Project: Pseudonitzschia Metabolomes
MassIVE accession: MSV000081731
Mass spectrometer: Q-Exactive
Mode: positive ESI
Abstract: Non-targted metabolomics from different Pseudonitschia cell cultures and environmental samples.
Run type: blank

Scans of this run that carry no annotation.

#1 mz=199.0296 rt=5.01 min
78.9972 (5) | 97.0077 (18) | 106.9920 (45) | 125.0026 (100) | 130.0079 (2) | 148.0186 (3) | 158.0031 (46) | 176.0135 (28)

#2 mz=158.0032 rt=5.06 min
78.9972 (12) | 97.0077 (43) | 106.9920 (46) | 125.0025 (100) | 148.0186 (3) | 158.0030 (2)

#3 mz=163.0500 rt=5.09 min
122.0193 (11) | 138.0343 (7) | 139.9861 (4) | 140.0299 (100) | 163.0461 (57)

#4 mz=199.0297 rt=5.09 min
78.9972 (4) | 97.0077 (18) | 106.9920 (45) | 125.0026 (100) | 130.0079 (2) | 148.0186 (3) | 158.0030 (48) | 176.0135 (28)

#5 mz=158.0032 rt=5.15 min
78.9972 (11) | 97.0076 (44) | 106.9920 (44) | 125.0025 (100) | 130.0079 (2) | 148.0185 (3)

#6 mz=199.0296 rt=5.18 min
78.9972 (4) | 97.0077 (19) | 106.9920 (46) | 125.0026 (100) | 130.0079 (2) | 148.0186 (4) | 158.0030 (47) | 176.0135 (29)

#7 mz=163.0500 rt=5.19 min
97.0079 (2) | 122.0193 (12) | 138.0343 (8) | 139.9861 (5) | 140.0299 (100) | 163.0461 (55)

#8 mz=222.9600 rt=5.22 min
149.0236 (8) | 158.9706 (4) | 166.9713 (3) | 174.9853 (4) | 176.9808 (96) | 177.0911 (2) | 178.9713 (50) | 181.9860 (5) | 194.9659 (7) | 194.9912 (21) | 199.9968 (89) | 222.9614 (100)

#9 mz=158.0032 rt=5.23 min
78.9973 (11) | 97.0077 (43) | 106.9920 (45) | 125.0026 (100) | 130.0079 (2) | 148.0186 (4) | 158.0030 (2)

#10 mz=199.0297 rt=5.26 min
78.9972 (4) | 97.0077 (18) | 106.9920 (44) | 125.0026 (100) | 130.0079 (2) | 148.0186 (4) | 158.0030 (47) | 176.0135 (29)

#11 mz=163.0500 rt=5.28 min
122.0193 (12) | 138.0344 (7) | 139.9862 (4) | 140.0300 (100) | 163.0461 (57)

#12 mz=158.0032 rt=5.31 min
78.9972 (9) | 97.0077 (43) | 106.9920 (42) | 125.0026 (100) | 130.0079 (3) | 148.0186 (4) | 158.0030 (2)

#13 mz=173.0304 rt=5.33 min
97.0076 (2) | 99.0033 (12) | 122.0192 (67) | 132.0035 (23) | 145.0353 (2) | 150.0142 (100) | 173.0301 (4)

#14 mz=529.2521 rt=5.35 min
81.0701 (4) | 95.0858 (10) | 173.0393 (13) | 176.9741 (3) | 191.0503 (4) | 196.9793 (3) | 198.9749 (11) | 214.9899 (100) | 216.9858 (31) | 234.9961 (35) | 253.0053 (36) | 271.0158 (30) | 291.0212 (13) | 313.2737 (79) | 415.2065 (4) | 437.2041 (9) | 453.2212 (10) | 529.2506 (3)

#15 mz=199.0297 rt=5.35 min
78.9972 (4) | 97.0077 (19) | 106.9920 (44) | 125.0026 (100) | 130.0079 (3) | 148.0186 (4) | 158.0031 (48) | 176.0135 (29)

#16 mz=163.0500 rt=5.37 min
97.0077 (2) | 122.0193 (11) | 138.0343 (8) | 139.9861 (3) | 140.0300 (100) | 163.0461 (58)

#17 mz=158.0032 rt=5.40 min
78.9972 (9) | 97.0076 (43) | 106.9920 (41) | 125.0025 (100) | 130.0079 (3) | 148.0185 (4) | 158.0030 (2)

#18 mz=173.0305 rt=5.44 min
97.0076 (2) | 99.0033 (12) | 122.0193 (67) | 132.0036 (22) | 145.0354 (2) | 150.0142 (100) | 173.0302 (4)

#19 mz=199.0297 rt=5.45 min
78.9972 (4) | 97.0077 (18) | 106.9920 (44) | 125.0026 (100) | 130.0079 (3) | 148.0186 (4) | 158.0031 (48) | 176.0136 (29)

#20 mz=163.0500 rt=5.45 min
122.0194 (10) | 138.0343 (7) | 139.9860 (4) | 140.0300 (100) | 163.0461 (62)

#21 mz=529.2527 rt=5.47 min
83.0858 (3) | 95.0858 (7) | 173.0390 (17) | 176.9741 (4) | 198.9747 (17) | 214.9899 (100) | 216.9859 (25) | 234.9962 (40) | 253.0059 (31) | 271.0160 (30) | 273.0109 (3) | 291.0218 (17) | 313.2734 (67) | 415.2048 (4) | 437.2062 (16) | 453.2212 (7) | 511.2429 (3) | 529.2560 (3)

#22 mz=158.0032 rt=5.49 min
78.9972 (8) | 97.0077 (44) | 106.9920 (41) | 120.0237 (2) | 125.0026 (100) | 130.0080 (3) | 148.0186 (5) | 158.0031 (2)

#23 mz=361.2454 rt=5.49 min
85.1014 (1) | 98.0259 (1) | 102.0412 (1) | 102.9524 (1) | 104.9682 (11) | 107.9616 (1) | 122.9787 (11) | 182.0339 (1) | 317.2017 (1) | 361.2451 (100)

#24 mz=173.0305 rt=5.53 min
97.0077 (2) | 99.0033 (12) | 122.0193 (67) | 132.0036 (22) | 145.0354 (3) | 150.0143 (100) | 173.0302 (5)

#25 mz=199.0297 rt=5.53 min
78.9972 (4) | 97.0077 (18) | 106.9920 (43) | 125.0026 (100) | 130.0080 (3) | 148.0186 (4) | 158.0031 (49) | 176.0136 (32)

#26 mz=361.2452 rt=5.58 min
85.1013 (2) | 102.9523 (1) | 104.9682 (12) | 122.9786 (11) | 361.2453 (100)

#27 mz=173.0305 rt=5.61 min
97.0077 (2) | 99.0033 (12) | 122.0193 (67) | 132.0037 (21) | 145.0354 (3) | 150.0143 (100) | 173.0303 (5)

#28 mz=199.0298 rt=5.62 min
78.9972 (3) | 97.0077 (17) | 106.9921 (42) | 125.0027 (100) | 130.0081 (3) | 148.0187 (4) | 158.0032 (47) | 176.0137 (31)

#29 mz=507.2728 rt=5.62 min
81.0702 (3) | 83.0855 (4) | 95.0857 (9) | 97.1010 (2) | 149.0592 (2) | 176.9926 (29) | 191.2404 (2) | 195.0032 (100) | 259.2523 (2) | 269.0404 (9) | 313.2736 (58) | 337.7282 (2) | 356.3047 (2) | 415.2224 (9) | 433.2342 (4) | 447.3393 (3) | 489.2641 (4) | 507.2764 (71)

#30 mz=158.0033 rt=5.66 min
78.9973 (7) | 97.0078 (44) | 106.9921 (39) | 120.0237 (2) | 125.0027 (100) | 130.0081 (2) | 148.0186 (5)

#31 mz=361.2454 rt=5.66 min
85.1014 (2) | 102.9524 (1) | 104.9681 (13) | 122.9786 (11) | 361.2451 (100)

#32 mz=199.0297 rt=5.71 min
78.9973 (4) | 97.0077 (19) | 106.9921 (41) | 125.0027 (100) | 130.0079 (3) | 148.0187 (4) | 158.0032 (48) | 176.0137 (30)

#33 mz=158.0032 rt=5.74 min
78.9973 (7) | 97.0077 (44) | 106.9921 (38) | 120.0237 (3) | 125.0027 (100) | 130.0081 (3) | 148.0185 (5)

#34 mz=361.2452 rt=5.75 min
85.1013 (2) | 102.9529 (1) | 104.9681 (13) | 122.9787 (11) | 361.2452 (100)

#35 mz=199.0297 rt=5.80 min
78.9972 (4) | 97.0077 (17) | 106.9921 (42) | 125.0027 (100) | 130.0080 (3) | 148.0188 (4) | 158.0031 (47) | 176.0136 (30)

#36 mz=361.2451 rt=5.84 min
85.1014 (2) | 102.9524 (1) | 104.9682 (12) | 122.9787 (11) | 361.2452 (100)

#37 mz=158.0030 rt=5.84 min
78.9972 (6) | 97.0077 (42) | 102.0915 (3) | 106.9921 (35) | 125.0027 (100) | 130.0077 (3) | 148.0185 (5)

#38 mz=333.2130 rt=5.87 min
85.1012 (2) | 91.0545 (1) | 91.9298 (1) | 102.9525 (1) | 104.9681 (15) | 119.0853 (1) | 122.9787 (11) | 161.0000 (1) | 196.0717 (1) | 333.2131 (100)

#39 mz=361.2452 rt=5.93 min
85.1014 (2) | 102.9523 (1) | 104.9681 (12) | 122.9787 (12) | 361.2453 (100)

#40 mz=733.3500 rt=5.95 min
86.0966 (5) | 91.9261 (3) | 110.0956 (3) | 184.0737 (41) | 185.0760 (5) | 209.1144 (4) | 291.1929 (15) | 321.2042 (17) | 370.3520 (4) | 379.2465 (15) | 449.1178 (14) | 505.1453 (6) | 543.4523 (4) | 573.5965 (4) | 575.4295 (35) | 605.4395 (19) | 726.2567 (3) | 733.3528 (100)

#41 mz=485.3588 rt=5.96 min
95.0854 (1) | 151.9187 (1) | 240.7936 (1) | 313.2725 (16) | 453.2769 (2) | 453.3344 (45) | 453.3940 (2) | 485.3606 (100)

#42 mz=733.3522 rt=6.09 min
184.0747 (5) | 251.1257 (17) | 291.1931 (14) | 321.2045 (15) | 342.8610 (3) | 347.2211 (7) | 349.0750 (3) | 374.8895 (3) | 435.3115 (4) | 449.1159 (7) | 477.3221 (5) | 519.3699 (3) | 535.3606 (21) | 575.4293 (39) | 591.4236 (4) | 605.4416 (12) | 691.1527 (4) | 733.3519 (100)

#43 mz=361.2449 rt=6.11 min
76.9191 (1) | 85.1011 (1) | 104.9682 (12) | 122.9785 (12) | 361.2451 (100)

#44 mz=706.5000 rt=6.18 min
327.0776 (14) | 383.1405 (35) | 439.2041 (64) | 495.2668 (100) | 551.3293 (50) | 607.3921 (47) | 663.4547 (31)

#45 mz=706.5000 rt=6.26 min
327.0781 (12) | 383.1414 (30) | 439.2038 (57) | 495.2666 (100) | 551.3292 (62) | 607.3922 (68) | 663.4547 (44)

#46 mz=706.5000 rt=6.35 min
327.0785 (10) | 383.1417 (25) | 439.2041 (48) | 495.2668 (100) | 551.3295 (50) | 607.3925 (43) | 663.4548 (26)

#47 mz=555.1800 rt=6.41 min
76.0399 (6) | 91.0576 (28) | 223.0641 (29) | 224.0654 (17) | 225.0437 (15) | 226.0444 (6) | 285.0109 (16) | 286.0117 (9) | 299.0623 (18) | 300.0620 (26) | 313.1786 (31) | 314.1847 (46) | 315.1779 (100) | 355.0715 (23) | 356.0711 (60) | 371.1025 (9) | 372.1037 (8) | 527.5761 (5)

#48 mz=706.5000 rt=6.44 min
184.0738 (3) | 327.0789 (11) | 383.1412 (27) | 439.2038 (46) | 495.2670 (100) | 551.3290 (56) | 607.3924 (54) | 663.4555 (31)

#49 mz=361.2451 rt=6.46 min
75.0891 (1) | 85.1013 (2) | 103.1184 (1) | 104.9682 (12) | 122.9786 (10) | 145.9598 (1) | 166.9688 (1) | 248.1693 (1) | 331.2010 (1) | 361.2454 (100)

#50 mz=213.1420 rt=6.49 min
88.0758 (1) | 95.0158 (1) | 106.0071 (1) | 113.0160 (1) | 129.0481 (17) | 131.0277 (5) | 145.0430 (27) | 147.0219 (3) | 158.1536 (1) | 179.1002 (5) | 195.0948 (1) | 195.1315 (20) | 197.1105 (11) | 213.1421 (100)

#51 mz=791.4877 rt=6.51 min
469.2785 (11) | 495.2928 (19) | 723.5032 (100)

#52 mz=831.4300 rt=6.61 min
242.1837 (3) | 254.2530 (3) | 270.9859 (7) | 321.1799 (6) | 329.0296 (24) | 400.0772 (4) | 555.2211 (31) | 603.2211 (40) | 699.4627 (5) | 752.5329 (4) | 831.4308 (100)

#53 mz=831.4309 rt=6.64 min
116.8963 (3) | 141.9178 (3) | 270.9861 (7) | 273.1810 (5) | 329.0283 (22) | 457.4708 (3) | 499.0494 (3) | 544.7119 (3) | 555.2210 (18) | 589.3461 (5) | 603.2201 (34) | 831.4323 (100)

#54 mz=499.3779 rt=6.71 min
90.9768 (47) | 158.9644 (39) | 226.9520 (43) | 467.3503 (45) | 499.3763 (100)

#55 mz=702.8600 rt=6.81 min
90.9768 (38) | 158.9645 (54) | 226.9519 (100) | 294.9399 (6) | 362.9271 (22) | 430.9134 (3)

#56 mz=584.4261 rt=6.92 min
90.0551 (2) | 120.0035 (2) | 158.9644 (2) | 226.9522 (5) | 342.2026 (76) | 342.9448 (2) | 370.2352 (8) | 548.6174 (2) | 584.4275 (100)

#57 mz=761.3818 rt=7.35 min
82.1184 (3) | 109.0724 (3) | 209.1154 (5) | 216.9221 (4) | 226.9524 (5) | 279.2169 (3) | 291.1928 (6) | 313.2755 (6) | 321.2041 (19) | 335.2562 (4) | 407.2766 (4) | 449.1172 (20) | 463.3355 (6) | 535.4368 (6) | 603.4582 (26) | 633.4703 (13) | 738.7405 (3) | 761.3828 (100)

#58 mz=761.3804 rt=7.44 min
133.9810 (3) | 216.9237 (5) | 226.9519 (9) | 251.1261 (7) | 291.1930 (16) | 321.2044 (9) | 449.1168 (15) | 505.3459 (5) | 535.4335 (19) | 550.9272 (5) | 563.3900 (7) | 603.4590 (23) | 633.4727 (7) | 761.3819 (100)

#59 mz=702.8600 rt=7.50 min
90.9769 (34) | 158.9644 (51) | 226.9521 (100) | 294.9389 (5) | 362.9276 (15) | 430.9153 (8)

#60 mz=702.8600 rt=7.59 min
90.9768 (40) | 158.9644 (56) | 226.9520 (100) | 294.9383 (4) | 362.9278 (19)

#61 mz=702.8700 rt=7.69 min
90.9768 (40) | 158.9644 (53) | 226.9521 (100) | 294.9387 (3) | 362.9286 (15) | 430.9147 (5) | 634.4087 (2)

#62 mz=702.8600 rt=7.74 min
90.9768 (39) | 158.9644 (57) | 226.9521 (100) | 294.9385 (3) | 362.9276 (19) | 430.9160 (6)

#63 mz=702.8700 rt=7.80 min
90.9768 (36) | 158.9644 (51) | 226.9521 (100) | 294.9381 (7) | 362.9272 (21) | 430.9133 (5)

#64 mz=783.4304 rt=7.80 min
88.1132 (2) | 125.0696 (3) | 171.7945 (3) | 208.9076 (3) | 213.9283 (3) | 219.0714 (3) | 270.9860 (6) | 273.1809 (5) | 329.0274 (17) | 555.2217 (55) | 783.4313 (100)

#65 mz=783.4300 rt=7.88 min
107.0210 (2) | 175.0130 (2) | 198.9667 (2) | 270.9861 (13) | 273.1801 (4) | 329.0269 (15) | 341.7497 (2) | 354.1975 (2) | 513.0213 (2) | 553.3812 (3) | 553.5143 (2) | 555.2220 (54) | 653.5367 (2) | 688.0955 (2) | 783.4284 (100)

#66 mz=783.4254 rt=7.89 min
120.0836 (2) | 124.0179 (2) | 175.1101 (2) | 270.9866 (13) | 273.1801 (8) | 289.2199 (2) | 327.0110 (2) | 329.0275 (17) | 424.7591 (2) | 555.2224 (56) | 783.4297 (100)

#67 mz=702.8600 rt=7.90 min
90.9767 (40) | 158.9644 (51) | 226.9519 (100) | 294.9399 (5) | 362.9264 (18) | 430.9136 (4)

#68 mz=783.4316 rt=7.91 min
270.9861 (9) | 273.1797 (6) | 288.9968 (2) | 329.0273 (11) | 551.1038 (2) | 555.2227 (46) | 604.6306 (2) | 669.8473 (2) | 783.4313 (100)

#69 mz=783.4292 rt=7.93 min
127.0155 (2) | 228.9762 (2) | 270.9861 (8) | 273.1813 (3) | 329.0282 (16) | 555.2220 (50) | 783.4310 (100)

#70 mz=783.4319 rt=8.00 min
119.0648 (1) | 270.9860 (15) | 273.1810 (4) | 329.0285 (20) | 379.7266 (2) | 555.2220 (64) | 579.3663 (2) | 649.8127 (2) | 783.4315 (100)

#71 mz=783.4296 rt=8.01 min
136.1282 (1) | 198.9649 (2) | 270.9866 (9) | 273.1798 (5) | 288.9987 (2) | 295.2587 (2) | 329.0285 (15) | 555.2219 (53) | 585.4954 (2) | 608.1979 (2) | 768.0979 (1) | 783.4311 (100)

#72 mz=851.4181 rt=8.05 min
270.9864 (7) | 273.1805 (5) | 288.9955 (2) | 329.0280 (13) | 555.2219 (46) | 783.4321 (100)

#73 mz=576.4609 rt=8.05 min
90.9769 (6) | 161.0375 (1) | 202.0103 (1) | 204.8886 (1) | 334.2364 (3) | 576.4607 (100)

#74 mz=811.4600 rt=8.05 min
89.0421 (1) | 90.9768 (3) | 160.8205 (1) | 193.2455 (1) | 198.9746 (7) | 226.9515 (3) | 270.9861 (6) | 301.2119 (3) | 329.0273 (11) | 555.2220 (20) | 583.2540 (19) | 605.0835 (2) | 607.4006 (2) | 791.3675 (2) | 794.4424 (2) | 796.3537 (2) | 811.4612 (100)
